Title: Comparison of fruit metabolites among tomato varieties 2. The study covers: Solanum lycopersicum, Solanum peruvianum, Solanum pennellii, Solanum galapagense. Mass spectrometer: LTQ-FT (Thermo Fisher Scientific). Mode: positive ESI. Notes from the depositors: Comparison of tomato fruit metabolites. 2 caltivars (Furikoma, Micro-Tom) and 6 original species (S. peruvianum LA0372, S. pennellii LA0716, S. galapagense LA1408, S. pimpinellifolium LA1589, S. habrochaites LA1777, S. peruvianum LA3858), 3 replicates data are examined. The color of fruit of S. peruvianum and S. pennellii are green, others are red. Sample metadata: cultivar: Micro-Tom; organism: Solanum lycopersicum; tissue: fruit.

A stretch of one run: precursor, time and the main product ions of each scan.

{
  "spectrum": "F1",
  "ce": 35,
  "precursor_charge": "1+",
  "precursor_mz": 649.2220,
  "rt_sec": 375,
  "Mz": [229.0764, 253.1034, 259.1671, 271.0574, 276.3070, 288.7599, 307.0907, 324.9851, 419.4772, 436.2218, 556.4389, 631.4664],
  "int": [4, 6, 6, 7, 2, 14, 4, 100, 3, 3, 3, 2]
}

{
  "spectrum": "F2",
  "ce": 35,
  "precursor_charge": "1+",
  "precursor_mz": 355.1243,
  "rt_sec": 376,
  "Mz": [197.1929, 267.0057, 280.0693, 311.1326, 318.2975, 326.4031, 327.6803, 340.0581],
  "int": [7, 12, 7, 5, 4, 100, 5, 10]
}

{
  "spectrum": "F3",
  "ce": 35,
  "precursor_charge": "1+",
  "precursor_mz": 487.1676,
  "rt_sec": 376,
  "Mz": [192.9561, 271.0380, 279.1451, 288.7283, 312.0617, 313.9790, 314.8442, 324.9321, 354.9621, 360.1244, 367.2249, 432.8940, 442.2230, 450.8570],
  "int": [5, 8, 4, 25, 5, 7, 4, 100, 4, 4, 5, 4, 10, 5]
}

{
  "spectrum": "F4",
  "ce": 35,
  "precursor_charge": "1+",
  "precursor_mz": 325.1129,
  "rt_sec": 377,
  "Mz": [127.0462, 144.9829, 162.9854, 216.9968, 223.1810, 229.0078, 247.1698, 253.0024, 258.2061, 258.9417, 271.0725, 288.1792, 288.8951, 306.9969],
  "int": [7, 10, 16, 3, 2, 2, 4, 11, 4, 14, 32, 15, 100, 8]
}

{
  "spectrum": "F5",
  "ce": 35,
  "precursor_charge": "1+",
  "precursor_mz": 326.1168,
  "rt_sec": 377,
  "Mz": [127.0456, 128.0800, 145.9178, 162.9429, 164.1148, 224.0067, 254.0296, 258.9519, 259.8939, 272.0192, 282.0304, 289.1848, 289.9792, 308.1269],
  "int": [4, 4, 4, 8, 8, 4, 8, 5, 16, 30, 16, 12, 100, 8]
}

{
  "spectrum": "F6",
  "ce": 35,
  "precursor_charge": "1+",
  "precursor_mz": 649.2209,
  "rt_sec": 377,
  "Mz": [204.9410, 224.0889, 235.1498, 240.9321, 247.0320, 271.1355, 276.9042, 288.9231, 307.2734, 325.0316, 437.2412, 486.7335, 576.3486, 631.2137],
  "int": [7, 3, 3, 5, 4, 4, 2, 34, 4, 100, 3, 23, 3, 8]
}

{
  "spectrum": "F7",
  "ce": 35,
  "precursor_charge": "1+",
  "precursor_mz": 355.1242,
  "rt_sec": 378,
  "Mz": [145.0125, 174.8809, 267.0961, 273.0296, 273.9330, 288.0470, 301.0006, 310.1030, 318.6970, 326.3051, 327.3782, 337.3341, 338.9872, 349.2245],
  "int": [7, 6, 15, 4, 19, 5, 6, 7, 6, 100, 14, 17, 5, 11]
}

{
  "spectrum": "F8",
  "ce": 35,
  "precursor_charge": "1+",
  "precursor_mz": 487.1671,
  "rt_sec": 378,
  "Mz": [176.9855, 227.2515, 258.7832, 271.1125, 289.0473, 322.2082, 324.9071, 357.3502, 396.0379, 397.0756, 427.4122, 442.2179, 444.4250, 469.3078],
  "int": [5, 6, 10, 22, 23, 7, 100, 6, 5, 5, 7, 15, 4, 7]
}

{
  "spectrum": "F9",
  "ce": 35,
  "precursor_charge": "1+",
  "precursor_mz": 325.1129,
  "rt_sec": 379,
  "Mz": [127.0752, 144.9736, 163.0233, 199.1089, 216.9666, 223.1756, 247.0564, 253.1268, 258.1279, 258.9153, 268.2468, 271.0273, 289.0634, 306.9693],
  "int": [9, 13, 18, 3, 4, 4, 5, 14, 5, 16, 4, 38, 100, 9]
}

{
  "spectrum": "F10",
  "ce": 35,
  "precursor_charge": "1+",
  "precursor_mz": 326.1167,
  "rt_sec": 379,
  "Mz": [128.0963, 146.0061, 163.0756, 164.0055, 223.9388, 254.1915, 259.2458, 259.9941, 269.1888, 272.0004, 282.1287, 289.2704, 290.0132, 308.0383],
  "int": [5, 5, 11, 5, 4, 6, 5, 10, 4, 19, 12, 17, 100, 9]
}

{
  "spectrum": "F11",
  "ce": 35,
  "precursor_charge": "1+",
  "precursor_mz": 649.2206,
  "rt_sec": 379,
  "Mz": [274.8088, 288.8258, 325.1611, 390.9783, 451.4616, 460.4644, 472.0806, 484.1743, 486.8610, 519.5471, 557.1376, 573.8904, 603.1488],
  "int": [23, 9, 79, 7, 17, 19, 23, 12, 100, 23, 29, 47, 9]
}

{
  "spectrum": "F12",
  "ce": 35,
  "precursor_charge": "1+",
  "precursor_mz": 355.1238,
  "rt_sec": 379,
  "Mz": [130.1627, 192.9545, 252.1955, 253.0315, 263.9121, 267.0679, 273.9113, 281.0669, 310.1164, 313.3458, 331.1083, 337.0748, 340.3138, 345.6514],
  "int": [23, 27, 23, 16, 23, 28, 100, 38, 58, 41, 36, 49, 21, 53]
}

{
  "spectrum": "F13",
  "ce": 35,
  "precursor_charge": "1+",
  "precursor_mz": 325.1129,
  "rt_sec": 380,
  "Mz": [127.1132, 145.0506, 162.9875, 216.9412, 223.0985, 247.0910, 252.9857, 258.0567, 258.8704, 268.2360, 271.0202, 288.7582, 307.1176],
  "int": [7, 9, 15, 2, 2, 3, 9, 3, 12, 2, 28, 100, 6]
}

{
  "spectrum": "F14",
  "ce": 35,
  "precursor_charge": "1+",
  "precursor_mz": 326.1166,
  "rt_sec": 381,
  "Mz": [127.0354, 146.0825, 163.0650, 164.0267, 224.0360, 254.0051, 259.0836, 259.9586, 269.2060, 270.2248, 272.0850, 282.0729, 289.8652, 308.0219],
  "int": [3, 3, 9, 7, 4, 8, 4, 8, 5, 7, 25, 11, 100, 9]
}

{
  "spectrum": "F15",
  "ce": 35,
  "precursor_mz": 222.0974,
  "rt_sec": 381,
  "Mz": [138.1818, 152.1766, 158.1016, 168.0046, 176.1774, 180.2297, 186.0659, 188.1200, 194.0829, 204.0519, 213.0771],
  "int": [3, 54, 13, 5, 37, 2, 50, 3, 3, 100, 8]
}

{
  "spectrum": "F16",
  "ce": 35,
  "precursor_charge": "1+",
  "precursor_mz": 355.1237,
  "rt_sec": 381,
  "Mz": [127.0752, 174.8486, 193.1965, 265.1339, 267.0311, 299.3189, 309.9974, 313.2430, 324.3586, 326.3651, 327.3166],
  "int": [2, 3, 7, 2, 3, 2, 21, 5, 4, 100, 7]
}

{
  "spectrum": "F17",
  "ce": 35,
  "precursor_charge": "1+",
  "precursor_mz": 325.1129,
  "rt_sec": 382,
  "Mz": [127.1462, 144.9961, 163.0757, 216.9211, 223.1762, 247.1628, 253.0319, 258.2185, 258.9326, 268.2700, 271.0461, 288.2221, 288.8774, 307.0740],
  "int": [7, 9, 14, 3, 3, 3, 9, 4, 12, 6, 29, 11, 100, 6]
}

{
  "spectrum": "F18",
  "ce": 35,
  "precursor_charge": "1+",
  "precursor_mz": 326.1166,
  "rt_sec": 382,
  "Mz": [127.1297, 145.9600, 162.9883, 164.0186, 235.7529, 254.0161, 259.2174, 259.9191, 269.0812, 271.8588, 282.0885, 289.3506, 289.9958, 308.0909],
  "int": [6, 5, 11, 9, 5, 9, 7, 14, 7, 28, 25, 43, 100, 14]
}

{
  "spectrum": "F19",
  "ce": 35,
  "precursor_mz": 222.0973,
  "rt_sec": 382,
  "Mz": [73.1045, 142.0538, 146.0187, 152.2003, 158.1254, 160.0986, 176.1501, 177.0104, 186.2001, 187.9767, 195.1957, 204.0995, 205.2022, 213.0222],
  "int": [2, 5, 2, 85, 7, 2, 54, 3, 34, 4, 3, 100, 7, 24]
}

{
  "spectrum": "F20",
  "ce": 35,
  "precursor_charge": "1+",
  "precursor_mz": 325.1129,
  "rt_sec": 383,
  "Mz": [127.0977, 144.9846, 162.9104, 217.0394, 223.0831, 247.1446, 252.9887, 258.0012, 258.9680, 268.2554, 271.0431, 288.3202, 288.9308, 306.9651],
  "int": [9, 12, 17, 3, 4, 5, 12, 3, 17, 10, 33, 33, 100, 9]
}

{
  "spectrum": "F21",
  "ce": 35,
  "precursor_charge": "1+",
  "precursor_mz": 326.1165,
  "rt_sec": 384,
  "Mz": [145.9735, 162.8627, 163.9500, 254.0293, 259.1009, 259.9891, 269.1889, 270.2860, 272.0960, 282.0976, 289.1866, 289.8101, 298.2920, 308.0389],
  "int": [4, 7, 7, 7, 6, 12, 10, 9, 31, 15, 5, 100, 4, 9]
}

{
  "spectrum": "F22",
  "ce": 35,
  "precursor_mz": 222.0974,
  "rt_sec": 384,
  "Mz": [134.0320, 137.1625, 146.0743, 152.1522, 158.0520, 162.9856, 166.1028, 176.1303, 186.1556, 194.0379, 195.0903, 204.0979, 205.0709, 213.1439],
  "int": [4, 8, 6, 100, 5, 3, 5, 43, 37, 4, 8, 99, 8, 36]
}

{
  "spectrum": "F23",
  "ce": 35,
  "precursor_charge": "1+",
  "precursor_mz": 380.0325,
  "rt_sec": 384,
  "Mz": [311.8999],
  "int": [100]
}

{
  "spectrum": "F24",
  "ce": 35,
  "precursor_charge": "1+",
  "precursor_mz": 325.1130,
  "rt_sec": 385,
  "Mz": [127.0947, 145.0425, 162.9499, 216.8718, 223.0096, 247.1343, 252.9582, 258.8965, 268.1837, 269.2972, 271.0125, 288.7767, 307.0148],
  "int": [8, 9, 15, 3, 3, 4, 10, 14, 13, 3, 24, 100, 7]
}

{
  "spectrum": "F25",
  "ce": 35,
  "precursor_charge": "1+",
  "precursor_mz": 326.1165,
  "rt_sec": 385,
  "Mz": [145.0249, 146.0381, 163.0254, 164.0081, 254.0710, 259.1979, 260.0273, 269.2607, 270.2723, 272.0252, 282.0227, 289.2177, 289.9673, 307.9525],
  "int": [5, 5, 8, 6, 8, 7, 10, 20, 18, 28, 17, 12, 100, 13]
}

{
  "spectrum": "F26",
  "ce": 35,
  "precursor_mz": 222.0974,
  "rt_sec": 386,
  "Mz": [137.1227, 152.1666, 158.1656, 176.1703, 177.1406, 186.1109, 190.1385, 204.0679, 205.1359, 213.0246],
  "int": [2, 33, 3, 8, 3, 9, 2, 100, 9, 10]
}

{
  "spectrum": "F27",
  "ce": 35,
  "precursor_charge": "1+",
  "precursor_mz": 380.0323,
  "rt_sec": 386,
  "Mz": [311.9088],
  "int": [100]
}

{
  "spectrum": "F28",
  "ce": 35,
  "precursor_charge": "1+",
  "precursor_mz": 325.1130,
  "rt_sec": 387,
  "Mz": [127.1219, 145.1294, 162.9818, 216.9562, 223.1378, 247.1471, 253.0601, 258.0778, 258.9848, 268.1977, 269.2144, 271.0392, 288.8009, 307.0726],
  "int": [7, 8, 14, 3, 3, 3, 8, 2, 11, 19, 7, 24, 100, 6]
}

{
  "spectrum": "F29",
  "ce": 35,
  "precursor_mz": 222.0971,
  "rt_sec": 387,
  "Mz": [152.1838, 176.1066, 186.1074, 204.0605, 205.0268, 212.9421],
  "int": [17, 3, 6, 100, 4, 3]
}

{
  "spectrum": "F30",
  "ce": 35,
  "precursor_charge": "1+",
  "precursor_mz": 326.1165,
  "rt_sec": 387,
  "Mz": [128.0948, 145.0540, 213.0926, 213.9167, 225.0128, 259.9340, 263.0867, 270.3047, 282.1436, 283.0379, 289.9314, 295.2533, 298.3388, 313.9775],
  "int": [4, 5, 4, 5, 6, 5, 6, 100, 42, 8, 22, 7, 45, 6]
}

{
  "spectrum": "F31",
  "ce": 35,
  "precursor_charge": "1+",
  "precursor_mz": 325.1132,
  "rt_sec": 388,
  "Mz": [127.1129, 145.0249, 163.0235, 217.0170, 223.1711, 247.1350, 253.0469, 258.8283, 268.1802, 269.2682, 271.0858, 288.2692, 288.9656, 306.9649],
  "int": [9, 12, 20, 4, 4, 4, 9, 15, 49, 13, 29, 22, 100, 8]
}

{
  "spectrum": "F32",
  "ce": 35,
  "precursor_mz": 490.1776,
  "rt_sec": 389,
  "Mz": [148.0458, 310.1092, 327.9008],
  "int": [100, 5, 5]
}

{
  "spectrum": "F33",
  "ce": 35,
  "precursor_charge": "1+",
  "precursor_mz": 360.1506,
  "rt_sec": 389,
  "Mz": [198.0634, 276.6960, 288.8873, 300.8806, 306.9206, 313.9250, 315.3582, 316.2094, 324.0201, 324.8448, 329.2149, 331.1584, 342.8128, 345.2950],
  "int": [11, 13, 15, 5, 18, 8, 6, 6, 11, 100, 11, 4, 96, 10]
}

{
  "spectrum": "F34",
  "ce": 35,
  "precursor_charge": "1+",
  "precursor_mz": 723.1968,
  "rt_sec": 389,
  "Mz": [273.0063, 381.0607, 440.7600, 561.0295, 665.9068, 713.2706],
  "int": [43, 80, 88, 18, 100, 47]
}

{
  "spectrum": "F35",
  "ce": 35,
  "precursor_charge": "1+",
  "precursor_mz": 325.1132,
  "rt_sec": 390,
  "Mz": [145.0113, 163.0166, 216.9877, 223.0706, 247.0117, 253.1049, 258.8367, 268.1587, 269.1490, 270.9662, 288.8564, 307.0420],
  "int": [13, 23, 2, 2, 3, 9, 14, 43, 12, 27, 100, 6]
}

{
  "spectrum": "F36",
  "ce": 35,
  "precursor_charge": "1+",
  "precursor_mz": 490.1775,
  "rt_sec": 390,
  "Mz": [148.0741, 309.9095, 324.8804, 327.8096],
  "int": [100, 8, 2, 5]
}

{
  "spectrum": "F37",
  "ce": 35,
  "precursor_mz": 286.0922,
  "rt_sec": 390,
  "Mz": [124.0373],
  "int": [100]
}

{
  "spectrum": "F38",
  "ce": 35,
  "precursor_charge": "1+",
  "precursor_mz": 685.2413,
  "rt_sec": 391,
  "Mz": [342.2211, 415.2357, 429.3240, 523.0158, 549.3242, 639.3508],
  "int": [44, 59, 100, 18, 94, 28]
}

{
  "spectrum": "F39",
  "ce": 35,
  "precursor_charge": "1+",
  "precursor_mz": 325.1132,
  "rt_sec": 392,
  "Mz": [97.1310, 127.0219, 145.0291, 163.0441, 223.0474, 247.0870, 252.9742, 258.8716, 268.1454, 269.2266, 271.0286, 288.2962, 289.0076, 306.9601],
  "int": [3, 10, 18, 24, 3, 4, 9, 17, 41, 15, 30, 15, 100, 9]
}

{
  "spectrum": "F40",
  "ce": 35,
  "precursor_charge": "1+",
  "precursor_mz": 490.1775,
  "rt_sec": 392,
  "Mz": [148.1304, 309.9271, 324.9169, 327.6616],
  "int": [100, 10, 4, 5]
}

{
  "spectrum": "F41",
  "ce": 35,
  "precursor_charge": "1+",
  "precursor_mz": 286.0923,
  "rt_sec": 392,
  "Mz": [124.0301],
  "int": [100]
}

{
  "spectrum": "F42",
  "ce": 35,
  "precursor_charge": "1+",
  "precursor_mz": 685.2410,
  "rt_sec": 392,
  "Mz": [251.1828, 315.2671, 342.1584, 342.9009, 429.0466, 430.2353, 505.2525, 587.0581],
  "int": [95, 18, 64, 100, 26, 28, 90, 39]
}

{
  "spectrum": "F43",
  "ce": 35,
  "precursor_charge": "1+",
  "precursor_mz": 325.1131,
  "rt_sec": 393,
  "Mz": [127.1280, 144.9780, 163.0570, 199.1155, 222.9782, 247.1454, 252.8890, 258.9132, 268.1984, 269.2055, 271.0236, 288.1877, 288.8708, 306.9016],
  "int": [11, 17, 23, 3, 4, 6, 9, 17, 60, 15, 31, 15, 100, 8]
}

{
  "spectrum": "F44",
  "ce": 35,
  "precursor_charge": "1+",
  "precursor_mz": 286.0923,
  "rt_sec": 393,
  "Mz": [124.0251],
  "int": [100]
}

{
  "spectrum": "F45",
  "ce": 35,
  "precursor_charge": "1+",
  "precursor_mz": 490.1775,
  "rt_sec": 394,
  "Mz": [148.0775, 309.2547, 309.9502, 324.7004, 327.7826],
  "int": [100, 2, 6, 5, 5]
}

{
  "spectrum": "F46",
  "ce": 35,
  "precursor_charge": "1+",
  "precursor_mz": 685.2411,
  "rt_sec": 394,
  "Mz": [308.9044, 331.2494, 405.9563, 552.0172, 557.1363, 594.3262, 626.6791, 643.3929, 667.0491],
  "int": [45, 100, 39, 67, 40, 30, 60, 59, 69]
}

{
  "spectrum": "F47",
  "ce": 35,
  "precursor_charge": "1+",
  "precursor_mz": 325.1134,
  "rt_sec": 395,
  "Mz": [112.0683, 113.1243, 127.0492, 145.0651, 162.9799, 247.0483, 253.1078, 258.9741, 268.2006, 269.2165, 270.9784, 288.2119, 288.8703, 307.0655],
  "int": [5, 4, 10, 17, 27, 4, 7, 15, 83, 20, 34, 16, 100, 11]
}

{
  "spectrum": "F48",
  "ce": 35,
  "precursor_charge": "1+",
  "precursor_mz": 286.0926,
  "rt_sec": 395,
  "Mz": [124.0236],
  "int": [100]
}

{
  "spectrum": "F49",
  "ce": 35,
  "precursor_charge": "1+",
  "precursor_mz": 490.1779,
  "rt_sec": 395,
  "Mz": [148.0539, 310.1864, 324.8026, 327.7727],
  "int": [100, 5, 3, 7]
}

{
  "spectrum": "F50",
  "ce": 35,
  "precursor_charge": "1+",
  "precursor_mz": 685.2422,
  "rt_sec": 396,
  "Mz": [254.8288, 322.9475, 342.7605, 473.0968, 558.3351, 609.2798, 643.2765, 657.3904, 667.2703],
  "int": [82, 29, 18, 40, 20, 37, 18, 29, 100]
}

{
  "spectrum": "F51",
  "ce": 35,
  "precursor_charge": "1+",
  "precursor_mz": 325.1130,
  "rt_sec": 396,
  "Mz": [112.1019, 113.1153, 127.0703, 145.1808, 162.9718, 212.0511, 253.0627, 259.1402, 268.1558, 269.1707, 271.0890, 288.0372, 288.9209, 306.9482],
  "int": [14, 10, 5, 7, 13, 3, 6, 2, 100, 25, 16, 5, 47, 4]
}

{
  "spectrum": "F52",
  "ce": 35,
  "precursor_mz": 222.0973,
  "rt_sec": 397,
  "Mz": [152.1407, 204.0121],
  "int": [4, 100]
}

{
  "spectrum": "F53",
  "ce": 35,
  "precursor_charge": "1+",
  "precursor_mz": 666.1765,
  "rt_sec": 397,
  "Mz": [324.0534, 503.7213],
  "int": [100, 3]
}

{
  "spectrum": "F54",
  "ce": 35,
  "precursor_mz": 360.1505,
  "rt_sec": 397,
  "Mz": [163.1262, 180.0269, 198.1147, 276.8101, 306.8727, 313.8496, 323.7677, 324.8235, 329.1769, 331.8305, 342.1754, 342.8932, 345.2558],
  "int": [9, 7, 7, 8, 12, 3, 5, 100, 7, 3, 12, 75, 2]
}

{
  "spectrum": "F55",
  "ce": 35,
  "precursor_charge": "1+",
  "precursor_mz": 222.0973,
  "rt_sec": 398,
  "Mz": [186.1733, 204.0320],
  "int": [2, 100]
}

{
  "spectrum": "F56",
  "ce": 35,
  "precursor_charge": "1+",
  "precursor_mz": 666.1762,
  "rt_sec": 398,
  "Mz": [323.9767, 503.7018],
  "int": [100, 3]
}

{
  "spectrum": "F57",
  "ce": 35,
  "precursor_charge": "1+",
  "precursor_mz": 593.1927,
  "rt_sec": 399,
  "Mz": [230.9750, 249.0295, 284.9625, 308.9536, 311.0983, 328.9965, 381.2614, 431.0155, 440.7293, 442.8231, 447.2631, 460.8255, 556.9949, 574.8275],
  "int": [8, 6, 88, 15, 27, 26, 19, 6, 23, 31, 38, 100, 6, 45]
}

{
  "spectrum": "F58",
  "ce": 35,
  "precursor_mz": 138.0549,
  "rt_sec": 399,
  "Mz": [120.1620],
  "int": [100]
}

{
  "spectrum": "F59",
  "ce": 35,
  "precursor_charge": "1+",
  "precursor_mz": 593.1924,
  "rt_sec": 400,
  "Mz": [284.9139, 290.9648, 308.8069, 311.0949, 329.1896, 381.1865, 387.0528, 404.9157, 416.8559, 440.7966, 442.9825, 447.1969, 460.8947, 574.8793],
  "int": [84, 7, 22, 22, 9, 14, 10, 21, 7, 17, 23, 22, 100, 36]
}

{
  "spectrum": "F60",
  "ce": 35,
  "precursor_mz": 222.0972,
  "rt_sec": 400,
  "Mz": [204.0107],
  "int": [100]
}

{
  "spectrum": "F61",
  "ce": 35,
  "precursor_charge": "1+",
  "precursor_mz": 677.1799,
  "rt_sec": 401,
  "Mz": [196.2080, 324.1097, 335.0175, 370.4025, 406.8736, 485.3279, 516.0677, 579.0917, 617.1849],
  "int": [6, 12, 100, 2, 3, 9, 9, 10, 3]
}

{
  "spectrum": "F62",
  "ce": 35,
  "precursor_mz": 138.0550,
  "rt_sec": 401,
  "Mz": [94.2959],
  "int": [100]
}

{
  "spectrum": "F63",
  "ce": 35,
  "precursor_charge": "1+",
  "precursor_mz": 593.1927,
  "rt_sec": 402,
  "Mz": [230.9602, 284.8678, 308.8850, 311.1216, 328.9402, 381.2141, 387.1956, 395.3135, 404.8826, 440.8169, 442.9500, 447.2487, 460.7702, 574.9199],
  "int": [10, 71, 11, 17, 20, 10, 10, 6, 18, 19, 29, 20, 100, 24]
}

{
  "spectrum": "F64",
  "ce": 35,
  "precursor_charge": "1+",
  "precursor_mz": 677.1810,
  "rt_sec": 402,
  "Mz": [272.0491, 335.1024, 364.3770, 438.1959, 485.1797, 515.2700, 659.1216, 659.7310],
  "int": [15, 100, 7, 14, 9, 8, 10, 6]
}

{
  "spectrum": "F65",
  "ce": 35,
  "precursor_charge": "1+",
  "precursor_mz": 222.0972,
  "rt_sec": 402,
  "Mz": [152.1184, 204.0360],
  "int": [3, 100]
}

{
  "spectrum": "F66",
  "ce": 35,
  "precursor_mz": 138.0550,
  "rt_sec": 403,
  "Mz": [92.3389, 94.1244],
  "int": [61, 100]
}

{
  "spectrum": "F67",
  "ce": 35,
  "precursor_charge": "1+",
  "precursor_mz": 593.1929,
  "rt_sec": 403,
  "Mz": [231.1953, 284.8786, 291.1840, 308.9042, 311.0280, 328.9166, 381.1843, 404.8830, 440.7832, 442.8049, 447.1421, 460.7982, 557.2062, 574.9205],
  "int": [7, 75, 8, 18, 8, 21, 18, 22, 20, 17, 13, 100, 7, 37]
}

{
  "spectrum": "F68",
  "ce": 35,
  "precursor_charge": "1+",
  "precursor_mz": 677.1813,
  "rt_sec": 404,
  "Mz": [335.2336, 336.8358, 425.3749, 464.2324, 485.1740, 497.2392, 554.4346, 617.3046, 659.3842],
  "int": [100, 20, 34, 26, 29, 42, 38, 42, 38]
}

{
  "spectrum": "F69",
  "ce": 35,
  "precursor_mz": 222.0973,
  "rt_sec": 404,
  "Mz": [152.0248, 186.1098, 204.0585],
  "int": [8, 2, 100]
}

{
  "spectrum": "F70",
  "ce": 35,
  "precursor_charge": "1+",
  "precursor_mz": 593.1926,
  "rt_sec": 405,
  "Mz": [284.7830, 309.3848, 310.9612, 381.1420, 382.2013, 395.3221, 404.7493, 416.8258, 440.7530, 442.9129, 447.2116, 460.8214, 560.1505, 574.9733],
  "int": [83, 13, 19, 48, 13, 9, 14, 12, 35, 32, 74, 100, 8, 27]
}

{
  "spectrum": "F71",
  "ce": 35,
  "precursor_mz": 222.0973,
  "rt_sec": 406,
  "Mz": [152.1025, 204.0441],
  "int": [4, 100]
}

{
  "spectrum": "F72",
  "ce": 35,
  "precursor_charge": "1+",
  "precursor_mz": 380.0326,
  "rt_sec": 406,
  "Mz": [311.9470],
  "int": [100]
}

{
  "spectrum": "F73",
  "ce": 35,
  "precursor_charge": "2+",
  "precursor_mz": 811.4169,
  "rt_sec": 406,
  "Mz": [666.1309, 680.2324, 681.0198, 722.7974, 728.1566, 736.9538, 737.9291, 788.4684, 793.7164, 1066.4381, 1164.5830, 1165.5574, 1166.5367, 1222.5259],
  "int": [10, 36, 11, 10, 5, 100, 6, 19, 6, 5, 8, 16, 5, 6]
}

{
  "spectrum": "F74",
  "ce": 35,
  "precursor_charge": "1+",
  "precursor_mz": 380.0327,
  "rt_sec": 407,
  "Mz": [311.9777],
  "int": [100]
}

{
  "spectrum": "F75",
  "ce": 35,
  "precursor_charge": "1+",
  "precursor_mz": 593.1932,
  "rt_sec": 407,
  "Mz": [285.0500, 308.9638, 311.1544, 328.9603, 381.2130, 390.2287, 429.2259, 447.2640, 460.9451, 473.2700, 494.9575, 521.3366, 561.2584, 574.9675],
  "int": [26, 5, 11, 5, 25, 10, 37, 100, 31, 10, 8, 5, 6, 24]
}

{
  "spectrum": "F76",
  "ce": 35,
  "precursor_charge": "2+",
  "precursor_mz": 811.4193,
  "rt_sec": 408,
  "Mz": [666.5248, 680.4042, 722.8204, 723.4849, 736.2849, 737.0191, 788.3148, 789.0358, 793.7012, 1066.4552, 1164.4916, 1165.5287, 1166.5210, 1222.5815],
  "int": [12, 59, 14, 5, 15, 100, 17, 7, 8, 6, 7, 17, 5, 8]
}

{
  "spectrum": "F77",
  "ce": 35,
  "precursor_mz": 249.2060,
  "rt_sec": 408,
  "Mz": [101.0319, 115.0571, 117.1266, 172.9904, 175.0015, 203.0385, 231.1677],
  "int": [8, 34, 14, 100, 8, 15, 13]
}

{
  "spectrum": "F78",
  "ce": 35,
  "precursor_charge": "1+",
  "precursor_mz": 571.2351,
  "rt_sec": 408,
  "Mz": [186.0411, 204.0869, 221.9908, 350.1240, 368.0225, 407.1547, 424.4326, 425.0384, 483.1605, 506.2875, 541.5308, 542.6010, 553.1452, 561.6001],
  "int": [7, 98, 8, 100, 15, 9, 3, 24, 3, 5, 85, 11, 35, 8]
}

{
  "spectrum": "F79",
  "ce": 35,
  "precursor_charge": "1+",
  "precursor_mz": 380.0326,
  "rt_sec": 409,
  "Mz": [311.9293],
  "int": [100]
}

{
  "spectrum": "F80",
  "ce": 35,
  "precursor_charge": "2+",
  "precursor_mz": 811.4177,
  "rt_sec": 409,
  "Mz": [666.1985, 679.7792, 680.5479, 722.9802, 736.7277, 737.4802, 788.3825, 788.9891, 793.3884, 794.1716, 1066.4342, 1164.4825, 1165.5566, 1222.5840],
  "int": [14, 12, 62, 14, 100, 34, 20, 6, 8, 10, 8, 8, 21, 8]
}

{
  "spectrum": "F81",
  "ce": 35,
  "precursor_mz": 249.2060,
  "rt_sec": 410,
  "Mz": [101.0936, 115.0813, 117.0805, 173.0111, 175.0881, 203.1480, 230.9927],
  "int": [6, 29, 12, 100, 8, 12, 10]
}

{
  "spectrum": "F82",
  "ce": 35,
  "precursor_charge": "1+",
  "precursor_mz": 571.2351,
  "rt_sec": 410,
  "Mz": [186.1561, 204.0496, 222.1072, 350.1903, 367.9500, 407.0764, 424.9228, 506.0400, 541.3235, 542.0505, 552.9940, 561.3212],
  "int": [5, 91, 9, 100, 13, 9, 31, 4, 20, 25, 27, 4]
}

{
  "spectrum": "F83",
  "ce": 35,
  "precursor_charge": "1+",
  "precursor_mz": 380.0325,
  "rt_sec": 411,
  "Mz": [311.9707],
  "int": [100]
}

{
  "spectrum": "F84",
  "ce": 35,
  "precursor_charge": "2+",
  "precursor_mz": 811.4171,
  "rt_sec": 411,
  "Mz": [666.2302, 680.3658, 722.9974, 728.1136, 736.9214, 737.8487, 788.4958, 793.9926, 995.4492, 1065.4722, 1066.5901, 1164.3955, 1165.4785, 1222.5186],
  "int": [11, 50, 12, 6, 100, 5, 19, 8, 4, 4, 5, 5, 16, 6]
}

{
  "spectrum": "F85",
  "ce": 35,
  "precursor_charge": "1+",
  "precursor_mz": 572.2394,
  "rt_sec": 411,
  "Mz": [186.2209, 204.1478, 205.1978, 350.1321, 351.0865, 369.0561, 408.1293, 425.0817, 426.0042, 507.3303, 508.3046, 542.7402, 543.4304, 554.1337],
  "int": [11, 79, 43, 76, 100, 17, 15, 11, 31, 9, 12, 50, 27, 63]
}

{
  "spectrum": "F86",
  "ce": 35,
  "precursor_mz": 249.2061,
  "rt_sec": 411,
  "Mz": [86.1135, 101.0616, 115.0423, 117.1263, 173.0176, 175.0331, 189.0643, 191.1617, 203.1128, 231.0178, 232.0458],
  "int": [2, 8, 33, 13, 100, 9, 2, 2, 14, 23, 4]
}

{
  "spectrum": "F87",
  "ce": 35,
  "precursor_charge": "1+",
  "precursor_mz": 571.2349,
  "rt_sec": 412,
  "Mz": [168.0829, 186.1333, 204.1189, 221.9803, 350.0616, 367.9125, 407.0739, 424.4175, 425.0873, 506.1506, 541.5552, 542.4407, 553.0599, 561.5375],
  "int": [2, 5, 83, 8, 100, 11, 7, 3, 21, 4, 30, 4, 23, 3]
}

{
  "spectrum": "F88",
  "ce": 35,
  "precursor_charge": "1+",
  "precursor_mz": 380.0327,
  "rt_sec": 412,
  "Mz": [311.9928],
  "int": [100]
}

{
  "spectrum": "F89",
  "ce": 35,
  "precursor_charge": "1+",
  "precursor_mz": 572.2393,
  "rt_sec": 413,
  "Mz": [204.1089, 205.1039, 350.0549, 351.1393, 367.9498, 368.9571, 408.1057, 425.1835, 426.2973, 540.4764, 542.6879, 543.5318, 554.1334, 562.6907],
  "int": [77, 34, 75, 76, 10, 22, 10, 22, 26, 19, 100, 29, 74, 20]
}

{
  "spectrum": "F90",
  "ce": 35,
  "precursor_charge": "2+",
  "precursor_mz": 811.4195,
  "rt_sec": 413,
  "Mz": [666.4880, 680.3771, 722.7799, 728.1156, 736.9138, 737.8476, 788.5303, 794.0273, 1065.6427, 1066.4806, 1164.4589, 1165.4584, 1166.5096, 1222.5352],
  "int": [11, 50, 8, 6, 100, 6, 20, 7, 5, 7, 8, 16, 5, 6]
}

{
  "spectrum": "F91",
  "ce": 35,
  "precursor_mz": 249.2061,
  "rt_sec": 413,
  "Mz": [101.0965, 115.0055, 117.1368, 173.0249, 175.1345, 203.0892, 231.1300, 232.1041],
  "int": [6, 32, 11, 100, 8, 6, 27, 5]
}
